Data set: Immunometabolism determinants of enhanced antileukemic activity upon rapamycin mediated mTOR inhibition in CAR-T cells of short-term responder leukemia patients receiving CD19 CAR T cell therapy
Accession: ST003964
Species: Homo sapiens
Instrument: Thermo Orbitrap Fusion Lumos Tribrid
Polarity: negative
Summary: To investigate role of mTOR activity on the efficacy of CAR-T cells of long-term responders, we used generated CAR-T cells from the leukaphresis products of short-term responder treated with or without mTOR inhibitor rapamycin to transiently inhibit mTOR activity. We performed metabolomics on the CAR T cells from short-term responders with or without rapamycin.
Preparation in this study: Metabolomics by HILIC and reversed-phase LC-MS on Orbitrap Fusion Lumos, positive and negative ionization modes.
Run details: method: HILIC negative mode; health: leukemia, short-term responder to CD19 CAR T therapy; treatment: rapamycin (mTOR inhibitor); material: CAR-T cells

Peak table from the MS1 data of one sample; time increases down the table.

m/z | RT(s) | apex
122.0248 | 99 | 6.8e4
341.1430 | 99 | 5.2e4
355.1587 | 99 | 4.3e4
227.0403 | 99 | 6.0e4
183.1026 | 100 | 1.6e5
288.9763 | 100 | 8.9e4
345.2284 | 100 | 7.5e4
270.2075 | 101 | 1.7e5
161.8846 | 101 | 5.0e4
225.0077 | 101 | 3.3e5
188.9040 | 101 | 6.4e4
248.8936 | 101 | 6.4e4
293.9433 | 102 | 9.8e4
187.1340 | 102 | 9.1e4
245.8948 | 102 | 7.8e4
213.0517 | 102 | 5.8e4
306.0139 | 102 | 5.7e4
248.9582 | 102 | 4.3e4
243.8993 | 103 | 2.0e5
124.9840 | 103 | 1.9e5
159.9192 | 103 | 5.4e4
114.9205 | 103 | 4.5e4
241.8990 | 103 | 4.5e4
128.9419 | 103 | 4.5e4
186.9058 | 103 | 1.6e5
162.9138 | 103 | 1.2e5
162.9399 | 103 | 1.0e5
159.8869 | 103 | 9.3e4
197.0429 | 103 | 8.1e4
231.9436 | 104 | 9.5e4
291.9698 | 104 | 1.5e5
410.1626 | 104 | 4.7e4
331.2128 | 104 | 4.6e4
396.1470 | 104 | 4.3e4
201.9061 | 105 | 1.3e5
244.9760 | 105 | 1.0e5
249.0323 | 105 | 6.4e4
256.1919 | 105 | 6.1e4
372.9720 | 106 | 1.4e5
165.0864 | 106 | 1.1e5
371.0602 | 106 | 1.0e5
243.9167 | 106 | 6.9e4
88.0670 | 106 | 6.8e4
143.9915 | 106 | 2.7e5
773.5350 | 106 | 5.8e4
166.0622 | 106 | 4.9e4
114.9202 | 106 | 4.8e4
172.0155 | 107 | 4.2e4
242.4978 | 108 | 4.5e4
510.3284 | 108 | 7.4e4
447.3330 | 108 | 6.8e4
121.9441 | 108 | 4.1e4
317.1970 | 109 | 1.2e5
119.9470 | 109 | 8.1e4
211.0976 | 109 | 1.5e5
116.9336 | 110 | 6.3e4
345.1558 | 110 | 5.9e4
300.1349 | 110 | 4.5e4
277.1446 | 111 | 1.8e5
169.0870 | 111 | 1.6e5
264.1583 | 111 | 9.6e4
225.1497 | 111 | 9.4e4
485.0002 | 111 | 7.4e4
133.0143 | 111 | 6.0e4
311.2230 | 111 | 4.2e4
324.1796 | 112 | 1.5e5
242.9947 | 112 | 1.0e5
288.9884 | 112 | 1.6e5
243.1602 | 112 | 1.1e5
278.1529 | 112 | 8.1e4
375.1791 | 112 | 8.0e4
78.9591 | 112 | 5.6e4
120.0568 | 112 | 4.6e4
141.0922 | 112 | 4.1e4
299.0440 | 112 | 4.1e4
263.9498 | 113 | 4.3e5
103.0037 | 113 | 3.3e5
185.0819 | 113 | 2.0e5
223.7983 | 113 | 1.1e5
141.8948 | 113 | 8.3e4
130.9573 | 113 | 5.3e4
114.9206 | 113 | 5.1e4
429.3373 | 113 | 4.3e4
271.9630 | 113 | 1.1e5
135.8948 | 113 | 8.0e4
419.0517 | 113 | 6.8e4
270.2156 | 113 | 4.5e4
299.2226 | 113 | 4.1e4
241.9964 | 114 | 2.5e5
172.9579 | 114 | 2.2e5
229.0579 | 114 | 1.7e5
131.0348 | 114 | 8.1e4
278.1847 | 114 | 4.9e4
287.9641 | 114 | 4.4e4
174.9539 | 114 | 4.2e4
337.2363 | 114 | 7.8e4
94.9950 | 114 | 4.2e4
365.2674 | 115 | 1.4e5
379.2521 | 115 | 1.1e5
303.1813 | 115 | 1.1e5
285.2073 | 115 | 1.1e5
158.9465 | 115 | 5.4e4
393.2779 | 115 | 4.8e4
288.0095 | 116 | 1.0e5
299.1865 | 116 | 4.4e4
283.2828 | 116 | 4.3e4
269.1313 | 116 | 1.0e5
325.1663 | 116 | 5.0e4
125.0608 | 116 | 4.6e4
293.1954 | 116 | 4.2e4
96.9696 | 117 | 1.2e5
744.5565 | 117 | 1.0e5
131.0348 | 117 | 8.0e4
213.0227 | 117 | 4.5e4
136.8630 | 117 | 4.3e4
131.0350 | 118 | 8.9e4
116.9724 | 119 | 7.9e4
241.0724 | 119 | 4.8e4
333.1558 | 119 | 4.8e4
114.0656 | 120 | 1.7e5
214.0792 | 120 | 1.1e5
288.0293 | 120 | 5.0e4
131.0727 | 120 | 1.5e5
187.0612 | 120 | 6.0e4
361.0568 | 120 | 5.3e4
126.0560 | 120 | 5.1e4
87.0830 | 120 | 4.1e4
469.3650 | 120 | 4.1e4
172.1061 | 121 | 4.2e4
191.0198 | 122 | 3.4e5
289.1656 | 122 | 1.3e5
198.1136 | 122 | 4.6e4
181.0255 | 122 | 4.3e4
341.9661 | 123 | 1.2e5
156.0052 | 123 | 5.2e4
271.1915 | 124 | 1.1e5
163.0612 | 124 | 8.2e4
115.0260 | 124 | 7.4e4
335.1083 | 124 | 7.3e4
114.9206 | 124 | 4.7e4
97.0408 | 124 | 4.2e4
255.1602 | 124 | 4.2e4
269.0820 | 124 | 4.1e4
333.1112 | 124 | 2.2e5
204.1241 | 124 | 9.6e4
607.4221 | 124 | 4.5e4
112.9896 | 125 | 1.3e5
135.0759 | 125 | 4.6e4
114.9205 | 125 | 4.4e4
287.9697 | 126 | 7.9e4
334.1146 | 126 | 4.3e4
288.9886 | 127 | 1.6e5
256.9611 | 127 | 1.0e5
716.5249 | 127 | 5.6e4
305.9868 | 127 | 5.2e4
229.1810 | 127 | 4.0e4
158.9459 | 128 | 8.2e4
180.0416 | 128 | 5.4e4
88.9881 | 128 | 5.8e4
121.0139 | 128 | 4.7e4
273.0981 | 128 | 4.5e4
166.0509 | 129 | 1.2e5
116.9241 | 129 | 7.8e4
121.0777 | 129 | 4.2e4
232.9247 | 129 | 1.5e5
180.0578 | 129 | 6.6e4
144.0666 | 130 | 6.1e4
114.9204 | 130 | 4.3e4
80.9652 | 130 | 1.0e5
112.9820 | 130 | 8.1e4
116.9248 | 130 | 8.1e4
193.1598 | 130 | 6.5e4
135.0506 | 131 | 5.4e4
221.0307 | 132 | 6.1e4
351.2205 | 132 | 5.5e4
758.5800 | 133 | 3.5e5
698.5587 | 133 | 2.3e5
734.5360 | 133 | 1.1e5
209.1547 | 133 | 4.5e4
204.9731 | 133 | 4.3e4
221.0819 | 133 | 1.7e5
214.1448 | 134 | 3.6e5
171.0663 | 134 | 1.4e5
275.1500 | 134 | 1.1e5
221.8005 | 134 | 6.0e4
337.3114 | 134 | 4.6e4
225.7960 | 134 | 4.5e4
391.2861 | 134 | 4.5e4
447.1346 | 134 | 1.5e5
745.5603 | 134 | 5.0e4
285.8880 | 135 | 1.5e5
112.9893 | 135 | 1.4e5
116.9324 | 135 | 1.2e5
158.9463 | 135 | 8.2e4
258.8643 | 135 | 4.2e4
92.9749 | 135 | 4.1e4
127.0765 | 136 | 6.7e4
201.9059 | 136 | 4.4e4
125.0357 | 136 | 4.1e4
163.0765 | 136 | 7.5e4
323.9612 | 137 | 8.8e4
288.0240 | 137 | 6.3e4
136.9913 | 137 | 2.1e5
112.9991 | 137 | 1.4e5
145.0506 | 137 | 1.4e5
217.1081 | 138 | 4.9e4
112.9811 | 138 | 9.0e4
116.9237 | 138 | 7.9e4
158.9313 | 138 | 6.7e4
142.9441 | 139 | 4.8e4
278.1761 | 139 | 4.3e4
257.1759 | 140 | 1.3e5
369.9974 | 140 | 8.1e4
109.0408 | 140 | 5.0e4
288.9885 | 141 | 1.5e5
112.9901 | 141 | 1.1e5
116.9312 | 141 | 1.1e5
142.0203 | 142 | 9.1e4
83.0503 | 143 | 4.2e4
118.9269 | 144 | 3.2e5
185.0455 | 144 | 6.0e4
750.5450 | 145 | 9.7e4
173.0042 | 146 | 6.6e4
419.2572 | 146 | 3.1e5
116.0100 | 146 | 1.6e5
116.9330 | 146 | 1.2e5
238.1450 | 146 | 4.5e4
112.9893 | 147 | 1.3e5
114.9205 | 147 | 4.8e4
144.9918 | 148 | 4.7e4
339.3269 | 148 | 5.0e4
793.5399 | 149 | 4.9e4
225.7959 | 149 | 4.3e4
158.9313 | 149 | 7.1e4
114.9204 | 150 | 4.8e4
116.9237 | 151 | 7.7e4
762.5073 | 151 | 4.1e4
288.0094 | 152 | 1.1e5
712.4940 | 152 | 4.2e4
116.9247 | 153 | 8.6e4
213.0768 | 153 | 4.9e4
150.0019 | 153 | 4.1e4
162.9824 | 153 | 4.1e4
391.2257 | 153 | 2.2e5
116.9343 | 153 | 9.1e4
86.0248 | 154 | 6.5e4
159.0299 | 154 | 4.8e4
111.0201 | 154 | 3.1e5
248.0801 | 155 | 1.8e5
764.5244 | 156 | 9.6e4
752.5587 | 156 | 4.2e4
118.9328 | 156 | 9.9e4
789.5100 | 156 | 5.8e4
722.5143 | 157 | 1.0e5
120.0203 | 157 | 5.9e4
791.5246 | 157 | 5.7e4
244.1636 | 157 | 5.0e4
114.9206 | 157 | 4.9e4
751.5486 | 157 | 4.9e4
187.0976 | 157 | 1.4e5
145.0870 | 157 | 1.1e5
200.1292 | 157 | 9.9e4
790.5403 | 157 | 6.2e4
125.0972 | 157 | 4.4e4
168.9994 | 157 | 4.3e4
135.0122 | 158 | 8.4e4
158.0612 | 158 | 6.8e4
158.9331 | 158 | 6.5e4
255.1239 | 159 | 5.6e4
283.9632 | 159 | 5.2e4
243.1602 | 160 | 2.7e5
146.0459 | 160 | 5.5e4
183.0060 | 160 | 8.1e4
217.0030 | 160 | 6.2e4
116.9331 | 161 | 1.1e5
150.0561 | 161 | 7.6e4
723.5177 | 161 | 5.4e4
381.3740 | 161 | 4.7e4
202.9576 | 161 | 4.3e4
147.0299 | 161 | 2.4e5
767.5248 | 161 | 5.6e4
166.0145 | 161 | 4.3e4
168.0666 | 162 | 3.6e5
207.0510 | 162 | 3.0e5
135.0601 | 162 | 1.3e5
248.5817 | 162 | 5.5e4
298.0149 | 162 | 4.5e4
211.0589 | 162 | 4.5e4
96.9601 | 162 | 4.1e4
313.1294 | 163 | 2.6e5
102.0277 | 163 | 2.3e5
349.1061 | 163 | 1.2e5
743.5249 | 163 | 3.9e5
227.1289 | 163 | 1.3e5
356.1036 | 163 | 5.7e4
767.5430 | 163 | 5.3e4
116.9247 | 163 | 5.2e4
149.0608 | 164 | 3.0e5
144.0455 | 164 | 1.4e5
314.1328 | 164 | 5.7e4
417.2118 | 165 | 4.3e4
164.0353 | 166 | 4.9e4
168.0302 | 166 | 4.5e4
295.0853 | 166 | 4.5e4
712.4937 | 167 | 5.0e4
79.9574 | 168 | 1.2e5
121.9719 | 168 | 7.9e4
287.9697 | 168 | 6.7e4
700.5299 | 168 | 6.1e4
759.5197 | 168 | 4.6e4
266.1609 | 168 | 1.1e5
329.1525 | 168 | 7.8e4
114.9206 | 168 | 5.3e4
74.0329 | 168 | 4.3e4
283.2828 | 168 | 4.2e4
761.5350 | 169 | 2.3e5
288.0093 | 169 | 1.2e5
745.5304 | 169 | 4.7e4
241.0721 | 169 | 4.3e4
785.5347 | 169 | 4.3e4
133.0506 | 170 | 4.1e4
287.9794 | 171 | 3.1e5
185.0125 | 171 | 7.3e4
767.5248 | 171 | 5.3e4
715.4936 | 171 | 4.5e4
172.0979 | 171 | 4.5e4
288.9885 | 172 | 1.3e5
116.9306 | 172 | 1.2e5
197.0819 | 172 | 4.2e4
120.0568 | 173 | 2.9e5
775.5504 | 173 | 1.1e5
299.1136 | 173 | 5.6e4
758.5360 | 173 | 4.7e4
182.9977 | 173 | 4.1e4
762.5389 | 173 | 1.0e5
102.0309 | 173 | 5.7e4
315.1814 | 173 | 5.1e4
114.9204 | 173 | 5.0e4
116.9334 | 174 | 1.3e5
773.5348 | 174 | 4.4e4
153.0899 | 174 | 6.8e4
88.0146 | 174 | 5.5e4
248.5817 | 174 | 5.1e4
214.1448 | 174 | 4.8e4
90.0278 | 174 | 4.7e4
115.0149 | 175 | 1.1e5
140.9863 | 176 | 1.9e5
154.9475 | 176 | 5.7e4
114.9205 | 177 | 5.7e4
242.4978 | 177 | 5.8e4
263.9399 | 178 | 4.0e5
195.0448 | 178 | 1.9e5
158.9313 | 178 | 6.5e4
328.1683 | 178 | 5.3e4
213.0171 | 178 | 4.2e5
160.9374 | 178 | 2.2e5
215.0144 | 178 | 2.1e5
196.9944 | 178 | 1.5e5
747.5197 | 179 | 3.4e5
288.0095 | 179 | 1.0e5
97.0408 | 179 | 4.6e4
222.0490 | 179 | 7.1e4
114.9207 | 179 | 4.9e4
96.9601 | 179 | 4.7e4
237.0616 | 180 | 1.2e5
144.9918 | 180 | 4.1e4
158.9468 | 180 | 8.5e4
288.0292 | 180 | 5.4e4
131.0350 | 181 | 4.3e5
116.9331 | 181 | 1.4e5
149.0608 | 181 | 1.2e5
163.9415 | 181 | 5.9e4
749.5277 | 181 | 5.8e4
177.0405 | 182 | 3.0e5
122.0840 | 182 | 6.1e4
114.0278 | 183 | 5.4e4
288.9886 | 184 | 1.2e5
241.0722 | 184 | 4.4e4
197.0431 | 184 | 6.6e4
121.0777 | 185 | 1.1e5
131.0350 | 185 | 4.3e5
71.0138 | 185 | 1.2e5
120.0714 | 185 | 9.2e4
97.0295 | 185 | 5.7e4
246.9841 | 185 | 5.2e4
119.0652 | 185 | 4.3e4
117.0193 | 186 | 1.7e5
217.0118 | 186 | 4.7e4
293.1954 | 186 | 4.1e4
149.0456 | 186 | 2.0e5
112.9897 | 186 | 1.3e5
285.9799 | 186 | 4.8e4
229.1445 | 187 | 1.6e5
247.1188 | 187 | 1.1e5
88.0147 | 187 | 4.6e4
131.0350 | 188 | 4.6e5
116.9334 | 188 | 1.4e5
158.9468 | 188 | 7.9e4
287.9698 | 188 | 6.9e4
85.0295 | 190 | 2.2e5
